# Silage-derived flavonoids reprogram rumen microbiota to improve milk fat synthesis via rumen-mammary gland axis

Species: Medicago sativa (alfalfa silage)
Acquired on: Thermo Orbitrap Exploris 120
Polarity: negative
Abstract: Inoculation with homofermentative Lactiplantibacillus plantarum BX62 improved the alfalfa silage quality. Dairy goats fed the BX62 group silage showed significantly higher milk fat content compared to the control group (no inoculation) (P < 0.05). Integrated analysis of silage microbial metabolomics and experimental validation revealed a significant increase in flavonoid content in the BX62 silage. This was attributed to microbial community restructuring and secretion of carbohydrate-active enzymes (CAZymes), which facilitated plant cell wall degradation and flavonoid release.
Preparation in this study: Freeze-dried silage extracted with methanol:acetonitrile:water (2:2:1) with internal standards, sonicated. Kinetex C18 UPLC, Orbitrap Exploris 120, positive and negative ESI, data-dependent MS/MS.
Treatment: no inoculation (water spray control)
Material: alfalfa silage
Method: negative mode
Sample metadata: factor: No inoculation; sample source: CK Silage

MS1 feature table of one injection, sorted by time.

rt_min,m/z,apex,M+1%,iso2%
3.39,892.316,1.8e6,72,-
3.39,461.049,1.7e6,-,-
3.39,385.128,1.5e6,-,-
3.39,862.305,1.4e6,107,-
3.39,585.217,1.3e6,-,-
3.39,497.218,1.2e6,-,-
3.39,1059.535,1.1e6,-,-
3.39,678.287,1.1e6,61,-
3.39,1009.502,1.1e6,-,-
3.39,447.193,1.1e6,-,-
3.39,943.351,1.1e6,112,-
3.39,721.211,1.0e6,-,-
3.39,769.363,9.5e5,-,-
3.40,1038.510,4.8e6,114,-
3.40,1096.534,3.1e6,110,-
3.40,577.263,2.1e6,55,-
3.40,405.175,1.9e6,-,-
3.40,1120.058,1.7e6,137,-
3.40,517.116,1.6e6,53,-
3.40,648.285,1.6e6,82,-
3.40,1008.500,1.5e6,102,-
3.41,1023.505,5.9e6,115,-
3.41,331.092,5.7e6,17,-
3.41,285.181,3.7e6,-,-
3.41,375.070,3.1e6,-,-
3.41,1119.556,2.6e6,89,-
3.41,347.243,2.6e6,-,-
3.41,496.218,2.1e6,-,-
3.41,619.295,1.8e6,54,-
3.41,958.357,1.4e6,91,-
3.41,578.263,1.3e6,-,-
3.41,495.114,1.2e6,-,-
3.41,605.258,1.2e6,-,-
3.41,742.204,1.1e6,-,-
3.41,395.006,1.1e6,-,-
3.41,965.480,1.1e6,120,-
3.41,928.342,1.0e6,106,-
3.41,237.112,9.9e5,-,-
3.41,1090.046,4.8e6,138,-
3.41,401.147,4.6e6,14,-
3.41,386.160,3.6e6,-,-
3.41,604.289,1.9e6,67,-
3.41,252.087,1.7e6,-,-
3.41,597.180,1.6e6,-,-
3.41,685.324,1.5e6,84,-
3.41,403.102,1.3e6,-,-
3.41,656.804,1.3e6,-,-
3.41,1075.041,1.2e6,-,-
3.42,199.097,6.4e6,-,-
3.42,612.296,2.5e6,88,-
3.42,562.257,2.5e6,59,-
3.42,381.203,2.0e6,-,-
3.42,461.180,1.8e6,-,-
3.42,367.047,1.6e6,-,-
3.42,71.013,1.4e6,-,-
3.42,973.185,1.2e6,-,-
3.42,313.128,1.1e6,-,-
3.42,359.168,1.1e6,-,-
3.42,641.298,1.0e6,-,-
3.42,477.221,9.9e5,-,-
3.42,541.299,9.7e5,-,-
3.42,636.760,9.5e5,-,-
3.42,631.107,6.2e6,33,-
3.42,213.112,4.8e6,-,-
3.42,300.023,4.5e6,-,-
3.42,678.334,4.5e6,72,-
3.42,535.253,4.1e6,-,-
3.42,415.159,3.9e6,25,-
3.42,693.339,2.8e6,79,-
3.42,629.091,2.6e6,-,-
3.42,611.341,2.4e6,43,-
3.42,408.222,2.3e6,-,-
3.42,583.177,2.3e6,-,-
3.42,659.269,2.2e6,44,-
3.42,741.201,2.2e6,-,-
3.42,661.282,1.8e6,-,-
3.42,303.180,1.6e6,-,-
3.42,647.102,1.6e6,-,-
3.42,605.139,1.4e6,-,-
3.42,567.314,1.3e6,-,-
3.42,330.118,1.2e6,-,-
3.42,389.133,1.2e6,-,-
3.42,569.091,1.1e6,-,-
3.42,325.165,1.1e6,-,-
3.42,378.044,1.0e6,-,-
3.43,313.034,7.0e6,20,17
3.43,409.115,6.1e6,20,-
3.43,387.164,2.5e6,-,-
3.43,289.201,2.4e6,-,-
3.43,414.211,1.8e6,-,-
3.43,612.267,1.3e6,-,-
3.43,406.234,1.3e6,-,-
3.43,272.185,1.2e6,-,-
3.43,462.215,1.2e6,-,-
3.43,950.477,1.1e6,105,-
3.43,377.050,1.1e6,-,-
3.44,486.245,3.1e6,51,-
3.44,234.112,2.7e6,-,-
3.44,385.149,2.3e6,-,-
3.44,736.313,2.1e6,68,-
3.44,711.191,1.8e6,-,-
3.44,743.215,1.5e6,-,-
3.44,303.099,1.5e6,-,-
3.44,850.389,1.3e6,-,-
3.44,629.772,1.2e6,-,-
3.44,552.113,1.1e6,-,-
3.44,588.277,6.7e6,68,-
3.44,567.173,5.4e6,24,-
3.44,1031.519,1.9e6,-,-
3.44,415.232,1.5e6,-,-
3.44,467.060,1.4e6,-,-
3.44,913.477,1.3e6,-,-
3.44,605.305,1.1e6,-,-
3.45,183.102,6.9e6,12,-
3.45,667.258,4.8e6,39,-
3.45,317.195,3.2e6,-,-
3.45,617.091,3.1e6,44,-
3.45,1016.516,2.9e6,96,-
3.45,547.144,2.7e6,25,-
3.45,371.170,2.3e6,-,-
3.45,306.137,2.2e6,-,-
3.45,569.163,2.0e6,-,-
3.45,618.235,2.0e6,49,-
3.45,647.268,1.9e6,-,-
3.45,573.272,1.6e6,62,-
3.45,258.091,1.4e6,-,-
3.45,489.228,1.3e6,-,-
3.45,459.149,1.2e6,-,-
3.45,364.029,1.1e6,-,-
3.45,141.016,9.8e5,-,-
3.45,473.165,9.6e5,-,-
3.45,645.253,4.0e6,41,-
3.45,974.403,2.3e6,70,39
3.45,492.227,1.8e6,-,-
3.45,943.988,1.6e6,-,-
3.45,417.284,1.6e6,-,-
3.45,870.319,1.4e6,101,-
3.45,555.076,1.1e6,-,-
3.46,601.097,7.4e6,30,-
3.46,543.261,2.4e6,68,-
3.46,404.192,2.0e6,-,-
3.46,713.172,1.9e6,-,-
3.46,502.112,1.5e6,-,-
3.46,441.259,1.4e6,-,-
3.46,341.170,1.4e6,-,-
3.46,370.060,9.8e5,-,-
3.47,555.185,3.9e6,37,-
3.47,553.170,3.8e6,35,-
3.47,405.200,2.4e6,38,-
3.47,706.302,2.0e6,71,-
3.47,419.198,1.9e6,63,-
3.47,599.081,1.8e6,-,-
3.47,487.705,1.5e6,-,-
3.47,615.076,1.3e6,-,-
3.47,661.248,1.0e6,-,-
3.47,639.264,9.9e5,-,-
3.47,785.155,6.8e6,40,15
3.47,599.196,4.3e6,31,-
3.47,711.154,3.8e6,39,-
3.47,655.287,3.6e6,74,-
3.47,412.208,3.5e6,55,-
3.47,614.264,3.0e6,83,-
3.47,997.200,2.1e6,-,-
3.47,585.065,1.9e6,-,-
3.47,203.128,1.8e6,-,-
3.47,133.029,1.7e6,-,-
3.47,384.964,1.2e6,-,-
3.47,435.091,1.2e6,-,-
3.48,539.081,8.1e6,24,-
3.48,627.137,6.8e6,40,-
3.48,392.073,6.8e6,41,-
3.48,569.070,6.1e6,32,-
3.48,348.034,5.0e6,18,-
3.48,685.211,4.7e6,39,-
3.48,529.169,4.1e6,33,-
3.48,402.974,2.3e6,-,-
3.48,177.055,2.3e6,-,-
3.48,536.118,2.3e6,-,-
3.48,375.034,2.3e6,-,-
3.48,445.022,2.3e6,-,-
3.48,561.114,2.2e6,-,-
3.48,522.102,2.1e6,-,-
3.48,406.070,2.1e6,-,-
3.48,451.068,1.8e6,-,-
3.48,389.050,1.7e6,-,-
3.48,597.282,1.5e6,-,-
3.48,523.086,1.2e6,-,-
3.48,355.073,9.7e5,-,-
3.48,631.272,6.1e6,36,18
3.48,197.008,5.4e6,-,-
3.48,694.301,3.0e6,99,-
3.48,575.128,2.5e6,34,-
3.48,550.251,2.1e6,47,-
3.48,589.263,1.9e6,-,-
3.48,1023.524,1.9e6,100,-
3.48,524.252,1.3e6,-,-
3.48,477.221,1.2e6,-,-
3.48,681.382,1.2e6,-,-
3.48,470.232,1.1e6,-,-
3.48,587.247,1.1e6,-,-
